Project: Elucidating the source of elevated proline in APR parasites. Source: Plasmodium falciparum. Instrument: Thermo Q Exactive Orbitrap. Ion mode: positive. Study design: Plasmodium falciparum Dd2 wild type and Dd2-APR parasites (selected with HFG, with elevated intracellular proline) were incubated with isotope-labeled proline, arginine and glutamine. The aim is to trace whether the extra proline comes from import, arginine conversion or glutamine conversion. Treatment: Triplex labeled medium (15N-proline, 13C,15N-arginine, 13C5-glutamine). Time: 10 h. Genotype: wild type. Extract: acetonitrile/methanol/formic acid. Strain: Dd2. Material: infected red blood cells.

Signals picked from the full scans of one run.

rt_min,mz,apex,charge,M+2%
7.03,74.096,3.8e6,-,-
7.04,100.076,1.0e7,-,-
7.05,74.096,3.2e6,-,-
7.07,132.102,1.0e6,-,-
7.07,733.622,9.7e5,-,-
7.11,650.440,1.4e6,1,-
7.13,731.607,1.3e6,-,-
7.14,100.076,1.0e7,-,-
7.14,705.590,9.2e5,1,11
7.15,90.977,9.8e5,-,-
7.17,703.575,3.7e6,1,-
7.19,90.977,1.6e7,-,-
7.19,100.076,9.5e6,-,-
7.19,90.977,3.6e7,-,-
7.20,725.557,7.7e6,1,12
7.21,104.107,8.4e5,-,-
7.23,770.851,6.1e6,-,-
7.23,132.003,1.1e6,-,-
7.23,160.968,7.9e5,-,-
7.23,226.952,2.6e8,1,1
7.23,158.964,9.9e7,-,-
7.23,430.914,5.5e7,1,3
7.23,362.927,5.0e7,1,2
7.23,498.902,2.5e7,1,-
7.23,566.889,2.1e7,1,4
7.23,634.877,1.6e7,1,4
7.23,702.864,1.4e7,1,-
7.23,294.939,1.2e7,1,-
7.24,90.977,6.7e7,1,-
7.24,736.858,1.4e6,-,-
7.24,70.540,7.4e5,-,-
7.24,771.855,7.6e5,-,-
7.25,159.968,2.1e6,-,-
7.25,236.072,1.5e6,-,-
7.25,704.869,7.2e5,-,-
7.26,185.115,1.1e6,-,-
7.27,226.991,1.2e6,-,-
7.28,227.042,1.3e6,-,-
7.30,697.526,8.4e5,1,-
7.38,90.977,1.1e7,-,-
7.39,80.131,2.7e6,1,-
7.40,100.076,1.2e7,-,-
7.40,170.101,5.8e6,1,1
7.40,126.137,4.4e6,1,1
7.40,80.131,3.3e6,1,-
7.40,306.075,2.7e6,1,3
7.44,100.076,1.1e7,1,-
7.45,80.131,1.7e6,-,-
7.45,90.977,3.0e6,-,-
7.47,254.900,7.2e5,-,-
7.48,232.918,7.4e5,-,-
7.49,164.930,3.6e6,-,-
7.49,104.071,3.8e6,-,-
7.49,284.889,7.1e5,-,-
7.50,142.948,3.1e6,-,-
7.50,262.907,1.2e6,-,-
7.50,382.866,8.1e5,-,-
7.50,87.044,3.0e6,1,-
7.51,100.076,1.2e7,-,-
7.51,104.071,6.3e6,1,1
7.51,108.084,3.0e6,-,-
7.51,86.060,2.2e6,1,1
7.51,91.058,1.4e6,-,-
7.51,90.074,1.1e6,-,-
7.52,180.904,2.1e6,-,-
7.52,87.044,2.9e6,-,-
7.53,158.922,1.1e6,-,-
7.56,208.884,9.2e5,-,-
7.56,196.878,4.6e6,-,-
7.56,290.847,2.2e6,1,31
7.56,274.873,1.8e6,1,23
7.56,190.912,8.7e5,1,19
7.56,122.925,1.1e7,1,15
7.56,212.852,9.7e6,-,-
7.56,174.896,5.0e6,-,-
7.56,206.886,4.2e6,-,-
7.56,214.850,2.2e6,-,-
7.56,176.894,7.4e5,-,-
7.59,223.972,7.5e5,1,18
7.59,148.061,3.2e6,1,1
7.59,153.077,2.9e6,-,-
7.59,130.050,1.6e6,1,-
7.60,135.067,1.4e6,-,-
7.64,562.328,1.5e6,1,9
7.66,150.113,1.4e6,-,-
7.69,100.076,1.2e7,-,-
7.70,123.055,8.4e5,1,-
7.78,100.076,1.2e7,-,-
7.80,142.948,1.2e6,-,-
7.81,164.930,1.0e6,-,-
7.81,262.907,8.5e5,-,-
7.85,101.079,8.1e5,-,-
7.86,348.071,8.7e5,1,-
7.86,410.411,7.3e5,1,-
7.87,100.076,1.3e7,-,-
7.87,308.091,2.3e6,-,-
7.87,299.044,1.1e6,1,10
7.87,239.143,7.7e5,-,-
7.87,132.066,2.5e6,1,-
7.89,277.062,3.3e7,1,9
7.89,515.161,6.6e6,1,18
7.89,501.181,2.5e6,1,-
7.89,738.289,2.5e6,1,-
7.90,239.106,3.0e8,1,4
7.90,261.088,5.5e7,1,4
7.90,477.205,5.4e7,1,8
7.90,240.913,7.5e5,-,-
7.90,237.322,7.3e5,-,-
7.90,521.169,1.2e6,1,-
7.90,499.187,3.2e7,1,-
7.90,737.286,8.4e6,-,-
7.90,240.104,1.8e6,-,-
7.91,283.070,3.5e6,1,-
7.91,384.395,1.0e6,1,-
7.91,133.061,8.5e5,-,-
7.93,239.065,1.3e6,1,-
7.94,239.149,7.7e5,1,-
7.94,130.086,2.3e6,-,-
7.94,368.185,1.1e6,1,-
7.97,100.076,1.3e7,-,-
7.98,100.076,1.3e7,-,-
7.98,135.067,3.2e6,-,-
7.98,231.098,9.0e5,1,-
8.03,135.067,1.2e7,-,-
8.03,152.093,8.4e6,-,-
8.03,130.050,4.2e6,-,-
8.03,147.077,2.9e6,1,1
8.03,245.113,1.5e6,1,-
8.04,174.075,1.8e6,-,-
8.04,196.057,8.3e5,-,-
8.08,117.068,6.7e6,1,1
8.08,116.071,2.6e6,1,62
8.11,142.948,1.1e6,-,-
8.12,203.139,1.5e6,1,-
8.13,100.076,1.2e7,-,-
8.14,262.907,7.5e5,-,-
8.15,164.930,1.1e6,-,-
8.15,248.170,1.8e6,1,-
8.16,104.107,4.8e6,-,-
8.16,247.167,1.4e7,-,-
8.16,124.087,6.1e6,-,-
8.17,104.107,1.2e7,-,-
8.19,104.107,2.8e7,-,-
8.19,187.108,7.4e6,1,1
8.19,190.108,1.6e6,1,-
8.21,104.107,6.7e7,-,-
8.22,104.107,7.5e7,1,-
8.22,118.065,1.2e6,-,-
8.27,100.076,1.3e7,-,-
8.28,218.139,8.0e5,1,-
8.29,100.076,1.3e7,-,-
8.30,136.048,7.8e5,-,-
8.30,90.055,7.7e5,1,-
8.31,124.087,1.4e6,-,-
8.31,132.077,4.6e7,1,-
8.31,139.988,1.7e6,-,-
8.32,160.133,3.7e6,1,-
8.32,124.087,1.1e6,-,-
8.33,184.986,1.7e6,-,-
8.33,186.981,7.3e5,-,-
8.35,124.087,8.9e5,-,-
8.38,100.076,1.3e7,-,-
8.46,139.988,1.6e6,-,-
8.48,100.076,1.3e7,-,-
8.49,255.101,1.4e6,1,4
8.50,100.076,1.3e7,-,-
8.55,262.129,1.1e6,1,-
8.56,100.076,1.3e7,-,-
8.57,128.019,1.6e6,-,-
8.61,151.035,6.6e6,1,15
8.62,128.019,2.9e6,1,14
8.62,110.009,1.5e6,1,16
8.62,169.046,1.0e6,1,16
8.64,204.123,1.4e7,1,-
8.66,246.172,1.2e6,1,-
8.73,146.118,7.1e6,1,-
8.75,84.960,2.2e6,-,-
8.77,118.086,1.1e6,-,-
8.78,84.960,3.2e6,-,-
8.78,185.024,1.1e6,-,-
8.79,167.013,6.3e6,-,-
8.79,99.531,7.6e5,-,-
8.79,125.986,1.1e7,1,1
8.79,143.997,4.2e6,1,1
8.80,84.960,3.2e6,1,1
8.81,162.113,7.3e6,1,-
8.81,188.128,7.3e5,-,-
8.87,143.997,2.9e6,-,-
8.87,84.960,2.2e6,-,-
8.90,131.118,7.2e6,1,-
8.90,84.960,1.8e6,-,-
8.95,118.086,3.1e7,1,-
8.95,140.068,2.5e6,1,-
8.99,143.997,1.7e6,-,-
9.03,100.076,1.2e7,-,-
9.11,118.086,1.4e6,-,-
9.15,143.997,9.9e5,-,-
9.19,100.076,1.2e7,-,-
9.19,144.102,8.3e5,-,-
9.20,177.120,5.2e7,1,-
